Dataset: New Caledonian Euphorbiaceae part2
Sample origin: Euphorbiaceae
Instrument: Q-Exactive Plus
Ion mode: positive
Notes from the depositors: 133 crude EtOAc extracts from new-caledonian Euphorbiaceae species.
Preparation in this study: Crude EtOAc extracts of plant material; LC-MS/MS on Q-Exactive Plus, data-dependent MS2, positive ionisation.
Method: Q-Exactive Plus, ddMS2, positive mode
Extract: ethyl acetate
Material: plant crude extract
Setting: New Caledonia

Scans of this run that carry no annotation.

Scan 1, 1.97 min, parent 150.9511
BEGIN PEAKS
1. picco 61.0113: 100
2. picco 120.9407: 46
3. picco 150.9511: 41
4. picco 135.9275: 22
5. picco 72.9377: 21
6. picco 138.9509: 19
7. picco 105.9633: 19
8. picco 67.9355: 13
9. picco 109.0148: 11
10. picco 128.0191: 11
11. picco 90.9481: 9
12. picco 102.9299: 9
13. picco 107.9601: 9
14. picco 126.9722: 8
15. picco 105.9172: 7
16. picco 68.9432: 7
17. picco 100.0246: 6
18. picco 140.9513: 5
END PEAKS

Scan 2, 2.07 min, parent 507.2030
BEGIN PEAKS
1. picco 376.1289: 100
2. picco 358.1183: 26
3. picco 390.1445: 19
4. picco 176.0703: 14
5. picco 377.1320: 13
6. picco 201.0654: 8
7. picco 118.0650: 8
8. picco 148.0754: 8
9. picco 203.0803: 7
10. picco 213.0651: 5
11. picco 507.1998: 5
END PEAKS

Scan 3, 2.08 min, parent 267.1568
BEGIN PEAKS
1. picco 267.1561: 100
2. picco 144.9471: 16
3. picco 248.1646: 10
4. picco 79.0217: 5
5. picco 61.0114: 4
6. picco 249.1674: 3
7. picco 233.0561: 3
8. picco 69.8991: 2
END PEAKS

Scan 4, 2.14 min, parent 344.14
BEGIN PEAKS
1. picco 169.0760: 100
2. picco 176.0705: 97
3. picco 344.1391: 65
4. picco 148.0391: 16
5. picco 168.0679: 8
6. picco 148.0757: 5
7. picco 170.0791: 5
8. picco 146.0598: 5
9. picco 177.0741: 4
END PEAKS

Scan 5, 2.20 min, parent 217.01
BEGIN PEAKS
1. picco 157.0109: 100
2. picco 155.0701: 15
3. picco 61.0113: 13
4. picco 111.0444: 9
5. picco 173.0806: 6
6. picco 139.0002: 6
END PEAKS

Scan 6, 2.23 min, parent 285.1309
BEGIN PEAKS
1. picco 285.1309: 100
2. picco 229.0924: 36
3. picco 63.9531: 28
4. picco 114.0918: 18
5. picco 247.1024: 17
6. picco 63.9493: 15
7. picco 211.0817: 14
8. picco 224.9271: 10
9. picco 127.9927: 3
10. picco 230.0927: 3
11. picco 248.1060: 3
12. picco 100.8676: 2
13. picco 256.0233: 2
14. picco 173.2086: 2
15. picco 101.9726: 2
END PEAKS

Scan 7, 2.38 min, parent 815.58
BEGIN PEAKS
1. picco 815.5804: 100
2. picco 64.1358: 5
END PEAKS

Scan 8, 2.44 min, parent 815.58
BEGIN PEAKS
1. picco 815.5803: 100
2. picco 734.2872: 1
3. picco 281.1516: 1
4. picco 312.7603: 1
5. picco 421.9874: 1
END PEAKS

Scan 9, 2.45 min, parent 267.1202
BEGIN PEAKS
1. picco 267.1201: 100
2. picco 209.1177: 10
3. picco 144.9468: 9
4. picco 61.0112: 6
5. picco 245.0470: 6
6. picco 95.0861: 6
7. picco 67.0570: 4
8. picco 133.1023: 4
9. picco 144.0310: 4
END PEAKS

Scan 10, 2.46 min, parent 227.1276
BEGIN PEAKS
1. picco 121.1013: 100
2. picco 93.0703: 56
3. picco 79.0547: 46
4. picco 81.0704: 33
5. picco 69.0705: 28
6. picco 139.1117: 27
7. picco 135.1168: 26
8. picco 95.0859: 24
9. picco 145.1011: 21
10. picco 163.1115: 19
11. picco 107.0858: 18
12. picco 67.0549: 18
13. picco 119.0858: 14
14. picco 97.0653: 10
15. picco 83.0496: 9
16. picco 111.1171: 9
17. picco 107.0495: 8
18. picco 131.0859: 8
END PEAKS

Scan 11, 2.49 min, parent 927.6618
BEGIN PEAKS
1. picco 927.6616: 100
END PEAKS

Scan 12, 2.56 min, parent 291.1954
BEGIN PEAKS
1. picco 81.0704: 100
2. picco 149.0961: 81
3. picco 135.0805: 75
4. picco 291.1943: 70
5. picco 121.0647: 62
6. picco 109.0649: 61
7. picco 93.0703: 46
8. picco 81.0339: 41
9. picco 79.0548: 39
10. picco 119.0855: 38
11. picco 107.0858: 38
12. picco 67.0549: 36
13. picco 105.0702: 35
14. picco 63.8848: 34
15. picco 55.0550: 34
16. picco 121.1015: 34
17. picco 69.0340: 33
18. picco 95.0859: 33
END PEAKS
